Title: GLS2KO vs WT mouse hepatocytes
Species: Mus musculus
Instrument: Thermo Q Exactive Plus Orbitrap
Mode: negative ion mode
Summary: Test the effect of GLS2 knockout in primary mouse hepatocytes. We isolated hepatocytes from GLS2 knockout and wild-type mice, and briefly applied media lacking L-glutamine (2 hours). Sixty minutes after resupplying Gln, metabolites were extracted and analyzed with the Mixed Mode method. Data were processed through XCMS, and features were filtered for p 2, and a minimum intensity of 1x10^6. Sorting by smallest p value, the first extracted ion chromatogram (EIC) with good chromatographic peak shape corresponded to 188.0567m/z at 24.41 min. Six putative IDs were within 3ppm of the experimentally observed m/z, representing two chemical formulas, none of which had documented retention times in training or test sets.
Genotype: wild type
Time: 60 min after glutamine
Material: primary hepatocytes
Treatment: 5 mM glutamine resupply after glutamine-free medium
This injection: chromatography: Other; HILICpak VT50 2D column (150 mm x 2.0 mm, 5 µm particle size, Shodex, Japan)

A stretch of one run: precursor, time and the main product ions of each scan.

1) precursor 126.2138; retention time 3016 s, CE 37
m/e                 relative abundance
71.0711             1.000
71.0752             0.755
54.2635             0.331

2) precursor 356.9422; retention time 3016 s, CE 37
m/e                 relative abundance
126.9053            1.000

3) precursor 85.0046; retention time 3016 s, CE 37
m/e                 relative abundance
85.0047             1.000

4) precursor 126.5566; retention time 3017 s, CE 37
m/e                 relative abundance
70.9687             1.000

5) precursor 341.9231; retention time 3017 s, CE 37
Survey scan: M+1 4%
m/e                 relative abundance
126.9056            1.000
98.9494             0.160
59.6820             0.039
178.8959            0.036
158.5443            0.032
68.2617             0.032
78.1659             0.031

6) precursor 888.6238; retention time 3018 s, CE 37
m/e                 relative abundance
701.5972            1.000
169.8561            0.993
547.9852            0.977
405.2687            0.936
96.9689             0.865
175.1591            0.859
269.1661            0.849
194.1655            0.835
272.6982            0.833
342.0821            0.794
83.9914             0.723

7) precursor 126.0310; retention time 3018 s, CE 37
m/e                 relative abundance
71.1408             1.000
71.1367             0.603
97.3830             0.384
126.0312            0.369
106.1877            0.330
83.3680             0.312
51.9091             0.284
65.4220             0.255
64.7967             0.252

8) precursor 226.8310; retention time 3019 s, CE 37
m/e                 relative abundance
226.8312            1.000
99.9260             0.537
176.4110            0.063
52.3383             0.058
206.4536            0.053

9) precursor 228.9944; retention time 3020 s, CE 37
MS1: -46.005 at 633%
m/e                 relative abundance
94.9443             1.000
100.1257            0.993
176.2299            0.899
155.1348            0.851

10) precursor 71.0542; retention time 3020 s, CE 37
m/e                 relative abundance
52.1731             1.000
56.4061             0.952

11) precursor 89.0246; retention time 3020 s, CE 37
m/e                 relative abundance
89.0246             1.000
52.7959             0.281
53.1163             0.219
53.7424             0.209
54.7238             0.207
57.6852             0.200
83.0856             0.197

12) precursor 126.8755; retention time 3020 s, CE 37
m/e                 relative abundance
126.9053            1.000
127.0476            0.006

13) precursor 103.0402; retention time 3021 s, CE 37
m/e                 relative abundance
59.0138             1.000
58.4772             0.248
55.9341             0.207

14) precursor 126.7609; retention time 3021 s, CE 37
m/e                 relative abundance
126.9053            1.000
127.0484            0.007

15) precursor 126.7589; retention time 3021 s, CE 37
m/e                 relative abundance
126.9052            1.000
127.0492            0.011

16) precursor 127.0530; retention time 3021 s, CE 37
m/e                 relative abundance
126.9054            1.000
127.0498            0.013
126.7558            0.010

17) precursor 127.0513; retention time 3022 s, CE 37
m/e                 relative abundance
126.9054            1.000
126.7573            0.010
127.0484            0.008

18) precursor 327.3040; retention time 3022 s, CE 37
m/e                 relative abundance
126.9052            1.000

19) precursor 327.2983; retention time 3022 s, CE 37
m/e                 relative abundance
126.9053            1.000
246.1638            0.047
60.0888             0.044
82.8798             0.042
291.1850            0.041
220.0283            0.039

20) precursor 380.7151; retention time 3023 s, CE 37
m/e                 relative abundance
126.9053            1.000
380.7158            0.122

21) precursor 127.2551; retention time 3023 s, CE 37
m/e                 relative abundance
126.9053            1.000
127.0493            0.011

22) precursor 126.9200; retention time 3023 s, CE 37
m/e                 relative abundance
126.9053            1.000
127.0498            0.014

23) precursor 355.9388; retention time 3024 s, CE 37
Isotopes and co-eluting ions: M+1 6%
m/e                 relative abundance
126.9054            1.000

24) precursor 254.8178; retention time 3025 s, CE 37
m/e                 relative abundance
126.9052            1.000
254.8181            0.121

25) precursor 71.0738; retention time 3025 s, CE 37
m/e                 relative abundance
69.0086             1.000
69.4566             0.979

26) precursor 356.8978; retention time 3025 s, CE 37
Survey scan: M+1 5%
m/e                 relative abundance
126.9054            1.000

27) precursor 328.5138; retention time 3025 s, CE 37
m/e                 relative abundance
126.9054            1.000

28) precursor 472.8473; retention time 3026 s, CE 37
m/e                 relative abundance
126.9056            1.000
286.5333            0.087
371.9265            0.084
204.6531            0.083
121.7558            0.077
64.3836             0.071
56.0307             0.069

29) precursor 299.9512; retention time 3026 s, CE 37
m/e                 relative abundance
126.9054            1.000
98.9493             0.065
254.8182            0.051

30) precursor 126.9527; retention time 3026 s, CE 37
m/e                 relative abundance
126.9054            1.000
127.0493            0.005

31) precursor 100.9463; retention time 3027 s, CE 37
m/e                 relative abundance
100.9464            1.000
84.9514             0.042

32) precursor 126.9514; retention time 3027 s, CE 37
m/e                 relative abundance
126.9054            1.000

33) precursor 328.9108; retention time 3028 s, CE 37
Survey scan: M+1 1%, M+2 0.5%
m/e                 relative abundance
126.9054            1.000

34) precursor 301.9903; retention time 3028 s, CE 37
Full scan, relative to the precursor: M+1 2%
m/e                 relative abundance
126.9054            1.000
100.9465            0.050
102.0565            0.025

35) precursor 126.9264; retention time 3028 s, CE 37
m/e                 relative abundance
126.9053            1.000
127.0484            0.006

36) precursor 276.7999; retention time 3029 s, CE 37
m/e                 relative abundance
126.9054            1.000
276.8003            0.856

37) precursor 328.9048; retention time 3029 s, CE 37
m/e                 relative abundance
126.9052            1.000

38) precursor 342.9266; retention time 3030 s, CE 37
m/e                 relative abundance
126.9054            1.000

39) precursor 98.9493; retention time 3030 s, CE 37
m/e                 relative abundance
98.9493             1.000
82.9544             0.040

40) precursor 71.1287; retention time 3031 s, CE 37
m/e                 relative abundance
68.7023             1.000
56.8507             0.987

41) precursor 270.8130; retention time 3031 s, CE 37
m/e                 relative abundance
126.9054            1.000
217.3266            0.023
139.8799            0.021
218.8864            0.021
93.7145             0.021

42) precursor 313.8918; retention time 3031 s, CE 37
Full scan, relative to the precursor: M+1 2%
m/e                 relative abundance
126.9054            1.000
98.9493             0.030

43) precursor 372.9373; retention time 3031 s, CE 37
m/e                 relative abundance
126.9055            1.000
78.1009             0.031
71.9357             0.029
148.8694            0.024
61.0353             0.023

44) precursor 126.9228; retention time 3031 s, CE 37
m/e                 relative abundance
126.9054            1.000
127.0518            0.006

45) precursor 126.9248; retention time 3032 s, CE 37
m/e                 relative abundance
126.9054            1.000

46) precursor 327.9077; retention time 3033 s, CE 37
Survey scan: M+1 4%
m/e                 relative abundance
126.9053            1.000

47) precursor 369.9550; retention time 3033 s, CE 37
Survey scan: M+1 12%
m/e                 relative abundance
126.9054            1.000

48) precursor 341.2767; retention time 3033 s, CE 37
m/e                 relative abundance
126.9053            1.000
248.1134            0.039
91.9351             0.035
69.9622             0.032

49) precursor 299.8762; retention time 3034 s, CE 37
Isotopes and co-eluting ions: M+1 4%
m/e                 relative abundance
126.9053            1.000
254.8182            0.065
98.9493             0.028

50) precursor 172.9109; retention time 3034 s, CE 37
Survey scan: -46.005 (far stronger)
m/e                 relative abundance
72.3958             1.000
94.9022             0.700
55.2324             0.698

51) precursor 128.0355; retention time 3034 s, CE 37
m/e                 relative abundance
128.0358            1.000
52.6724             0.197
104.0073            0.183

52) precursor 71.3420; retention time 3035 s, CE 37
m/e                 relative abundance
59.4217             1.000
59.5536             0.931

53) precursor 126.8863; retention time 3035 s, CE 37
m/e                 relative abundance
126.9053            1.000
127.0490            0.005

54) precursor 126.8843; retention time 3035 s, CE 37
m/e                 relative abundance
126.9053            1.000
127.0495            0.008

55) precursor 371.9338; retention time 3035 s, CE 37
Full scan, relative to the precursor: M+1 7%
m/e                 relative abundance
126.9053            1.000

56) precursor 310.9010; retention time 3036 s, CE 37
m/e                 relative abundance
126.9052            1.000
71.3523             0.546
76.6321             0.157
264.2417            0.152
132.7070            0.135
71.3488             0.134
69.5742             0.122
59.8353             0.115

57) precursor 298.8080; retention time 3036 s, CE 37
m/e                 relative abundance
126.9054            1.000
53.6844             0.248
150.5311            0.224
132.0877            0.221
84.4264             0.220
257.4464            0.214
246.4928            0.210
88.7619             0.209
121.6575            0.202
58.9785             0.199
155.5784            0.194
176.7538            0.189
89.3171             0.185
80.1829             0.182
83.1500             0.176

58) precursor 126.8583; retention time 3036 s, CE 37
m/e                 relative abundance
126.9055            1.000

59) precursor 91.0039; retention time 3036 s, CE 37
m/e                 relative abundance
69.5699             1.000
58.0593             0.850
73.4939             0.803
73.8701             0.794

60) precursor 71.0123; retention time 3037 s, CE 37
m/e                 relative abundance
67.2815             1.000
60.0846             0.961

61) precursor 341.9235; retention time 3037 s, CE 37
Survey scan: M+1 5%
m/e                 relative abundance
126.9055            1.000

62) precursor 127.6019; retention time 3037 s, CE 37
m/e                 relative abundance
126.9053            1.000
128.0357            0.013

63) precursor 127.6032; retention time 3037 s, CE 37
m/e                 relative abundance
126.9055            1.000
128.0355            0.010
